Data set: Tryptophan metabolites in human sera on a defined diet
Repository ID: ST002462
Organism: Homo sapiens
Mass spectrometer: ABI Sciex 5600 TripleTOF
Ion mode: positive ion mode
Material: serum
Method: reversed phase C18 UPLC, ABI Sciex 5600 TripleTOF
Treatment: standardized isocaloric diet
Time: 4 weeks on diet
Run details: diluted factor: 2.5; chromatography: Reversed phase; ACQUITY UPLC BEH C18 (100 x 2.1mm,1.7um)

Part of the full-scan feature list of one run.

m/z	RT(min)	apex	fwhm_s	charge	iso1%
99.957	4.22	8.5e1	62	-	-
355.153	4.26	2.9e2	14	-	-
90.954	4.26	2.2e2	34	-	-
138.994	4.26	2.2e2	18	-	-
358.247	4.26	1.9e2	51	-	-
135.129	4.26	1.9e2	7	-	-
113.117	4.26	1.3e2	25	-	-
130.021	4.26	1.1e2	11	-	-
85.948	4.26	1.0e2	94	-	-
145.147	4.26	5.9e1	23	-	-
153.107	4.30	4.3e2	9	-	-
172.010	4.30	1.1e2	64	-	-
160.978	4.30	9.5e1	28	-	-
138.000	4.30	6.8e1	23	-	-
174.130	4.33	4.2e2	11	1	20
111.090	4.33	3.9e2	11	-	-
197.114	4.33	2.7e2	16	-	-
201.030	4.33	1.4e2	16	-	-
151.937	4.33	1.3e2	9	-	-
209.102	4.33	1.1e2	23	-	-
384.351	4.33	1.1e2	57	-	-
194.102	4.33	1.1e2	21	-	-
157.102	4.33	7.9e1	28	-	-
226.135	4.33	6.8e1	18	-	-
179.091	4.33	5.8e1	14	-	-
199.128	4.37	1.4e2	28	-	-
171.098	4.37	9.5e1	28	-	-
139.021	4.41	2.5e2	9	-	-
210.964	4.41	1.3e2	21	-	-
261.157	4.41	1.3e2	23	-	-
116.938	4.41	1.0e2	90	-	-
179.126	4.41	9.8e1	117	-	-
118.134	4.41	9.2e1	41	-	-
223.194	4.41	6.3e1	23	-	-
122.092	4.41	5.8e1	60	-	-
197.149	4.45	6.0e2	9	-	-
191.958	4.45	1.2e2	16	-	-
139.052	4.45	1.1e2	23	-	-
152.085	4.45	9.0e1	18	-	-
56.968	4.49	1.8e2	76	-	-
107.094	4.53	2.6e2	14	-	-
221.139	4.53	7.6e1	14	-	-
237.969	4.53	7.3e1	16	-	-
372.150	4.53	7.1e1	21	-	-
186.003	4.53	5.9e1	14	-	-
206.107	4.56	1.0e2	11	-	-
182.137	4.56	8.9e1	32	-	-
135.940	4.56	5.5e1	14	-	-
180.119	4.60	1.1e3	9	1	20
141.105	4.60	5.9e2	9	-	-
158.134	4.60	5.9e2	9	-	-
95.093	4.60	5.7e2	9	-	-
155.122	4.60	2.5e2	9	-	-
137.109	4.60	2.3e2	18	-	-
198.134	4.60	1.6e2	14	-	-
172.116	4.64	2.2e2	14	-	-
171.167	4.64	1.6e2	9	-	-
142.101	4.64	8.9e1	18	-	-
125.998	4.64	8.7e1	23	-	-
82.020	4.64	7.1e1	48	-	-
245.882	4.64	6.5e1	51	-	-
171.120	4.68	6.6e2	9	-	-
153.106	4.68	4.4e2	9	-	-
107.095	4.68	3.9e2	9	-	-
128.982	4.68	2.4e2	80	-	-
93.078	4.68	1.5e2	11	-	-
97.072	4.68	1.3e2	18	-	-
116.117	4.68	9.4e1	21	-	-
129.983	4.68	8.6e1	53	-	-
135.092	4.68	8.5e1	14	-	-
225.938	4.68	8.3e1	21	-	-
209.962	4.68	7.5e1	16	-	-
208.119	4.68	7.0e1	16	-	-
131.130	4.68	6.3e1	11	-	-
158.170	4.68	6.3e1	21	-	-
175.995	4.72	2.4e2	23	-	-
191.955	4.72	1.5e2	21	-	-
137.076	4.72	1.3e2	69	-	-
91.512	4.72	1.2e2	57	-	-
101.948	4.72	1.2e2	9	-	-
121.112	4.72	1.0e2	12	-	-
96.052	4.72	9.5e1	23	-	-
167.123	4.72	9.3e1	32	-	-
83.946	4.72	9.3e1	62	-	-
218.891	4.72	9.1e1	23	-	-
151.126	4.72	8.3e1	41	-	-
195.969	4.72	6.5e1	16	-	-
83.056	4.72	5.8e1	23	-	-
121.039	4.72	5.7e1	41	-	-
120.056	4.76	3.4e2	9	-	-
77.044	4.76	3.0e2	7	-	-
234.010	4.76	2.8e2	16	-	-
371.147	4.76	1.7e2	21	-	-
169.106	4.76	1.3e2	12	-	-
85.035	4.76	8.0e1	16	-	-
258.128	4.79	2.1e2	16	-	-
225.988	4.79	8.6e1	14	-	-
139.051	4.79	6.0e1	14	-	-
207.133	4.83	1.1e3	11	-	-
158.134	4.83	6.6e2	9	-	-
144.116	4.83	5.2e2	21	-	-
349.225	4.83	4.4e2	9	-	-
73.950	4.83	2.2e2	83	-	-
69.049	4.83	2.1e2	37	-	-
245.165	4.87	4.2e2	18	-	-
217.883	4.87	2.7e2	37	-	-
90.514	4.87	1.6e2	97	-	-
465.505	4.87	1.6e2	28	-	-
171.098	4.87	1.5e2	41	-	-
303.920	4.87	1.4e2	30	-	-
179.127	4.87	1.4e2	21	-	-
207.970	4.87	1.4e2	21	-	-
181.951	4.87	1.4e2	18	-	-
351.349	4.87	1.4e2	16	-	-
214.135	4.87	1.3e2	18	-	-
290.894	4.87	1.2e2	16	-	-
184.152	4.87	1.2e2	14	-	-
102.021	4.87	9.3e1	51	-	-
132.016	4.87	9.1e1	41	-	-
196.121	4.87	8.2e1	16	-	-
212.902	4.87	7.8e1	9	-	-
141.084	4.87	5.8e1	28	-	-
129.080	4.91	6.8e2	9	-	-
91.061	4.91	4.3e2	9	-	-
84.051	4.91	3.1e2	18	-	-
55.011	4.91	2.8e2	39	-	-
213.135	4.91	1.5e2	23	-	-
143.047	4.91	1.4e2	25	-	-
140.080	4.91	9.7e1	18	-	-
114.066	4.91	6.0e1	23	-	-
279.129	4.95	4.0e2	11	-	-
126.972	4.95	3.3e2	18	-	-
239.117	4.95	2.2e2	51	-	-
234.118	4.95	2.1e2	48	-	-
236.196	4.95	2.1e2	18	-	-
87.951	4.95	1.8e2	11	-	-
221.178	4.95	1.7e2	44	-	-
165.082	4.95	1.6e2	23	-	-
158.096	4.95	1.2e2	41	-	-
124.051	4.95	1.1e2	44	-	-
146.946	4.95	1.1e2	30	-	-
163.129	4.95	7.9e1	55	-	-
153.070	4.95	6.1e1	14	-	-
169.103	4.99	8.5e2	11	-	-
123.091	4.99	6.8e2	14	-	-
151.090	4.99	5.2e2	16	-	-
225.983	4.99	8.2e1	18	-	-
196.936	5.02	1.4e2	32	-	-
126.976	5.06	4.4e2	122	-	-
180.121	5.06	9.3e1	32	-	-
284.219	5.10	6.6e2	7	-	-
236.966	5.10	4.4e2	69	-	-
111.053	5.10	3.3e2	16	-	-
129.066	5.10	3.0e2	16	-	-
148.053	5.10	2.7e2	9	-	-
262.889	5.10	2.1e2	30	-	-
101.068	5.10	1.4e2	12	-	-
111.973	5.10	1.3e2	48	-	-
132.977	5.10	1.3e2	18	-	-
116.985	5.10	1.2e2	21	-	-
147.966	5.10	1.2e2	18	-	-
181.105	5.10	1.1e2	23	-	-
195.142	5.10	1.1e2	14	-	-
83.055	5.10	1.0e2	18	-	-
138.994	5.10	1.0e2	18	-	-
218.952	5.10	9.6e1	14	-	-
184.117	5.10	9.6e1	14	-	-
214.131	5.10	9.5e1	23	-	-
184.905	5.10	9.2e1	21	-	-
213.947	5.10	8.7e1	37	-	-
355.116	5.10	8.5e1	18	-	-
193.939	5.10	7.5e1	41	-	-
119.967	5.10	7.4e1	25	-	-
144.997	5.10	6.8e1	46	-	-
120.092	5.14	8.2e2	7	-	-
114.102	5.14	4.8e2	9	-	-
166.103	5.14	2.2e2	9	-	-
392.336	5.14	1.3e2	48	-	-
160.112	5.14	1.2e2	25	-	-
372.148	5.14	9.5e1	23	-	-
327.121	5.14	9.2e1	25	-	-
171.168	5.14	7.2e1	14	-	-
215.149	5.18	5.5e2	21	1	16
156.118	5.18	2.3e2	14	-	-
203.077	5.18	2.3e2	16	-	-
139.089	5.18	2.1e2	30	-	-
303.922	5.18	1.8e2	25	-	-
212.906	5.18	1.7e2	14	-	-
279.193	5.18	1.6e2	9	-	-
355.153	5.18	1.6e2	14	-	-
196.908	5.18	1.4e2	18	-	-
235.195	5.18	1.4e2	34	-	-
160.978	5.18	1.3e2	21	-	-
270.312	5.18	1.3e2	18	-	-
158.169	5.18	1.2e2	9	-	-
223.090	5.18	1.2e2	14	-	-
119.098	5.18	1.1e2	32	-	-
102.962	5.18	1.0e2	37	-	-
193.106	5.18	9.6e1	23	-	-
143.095	5.18	8.7e1	53	-	-
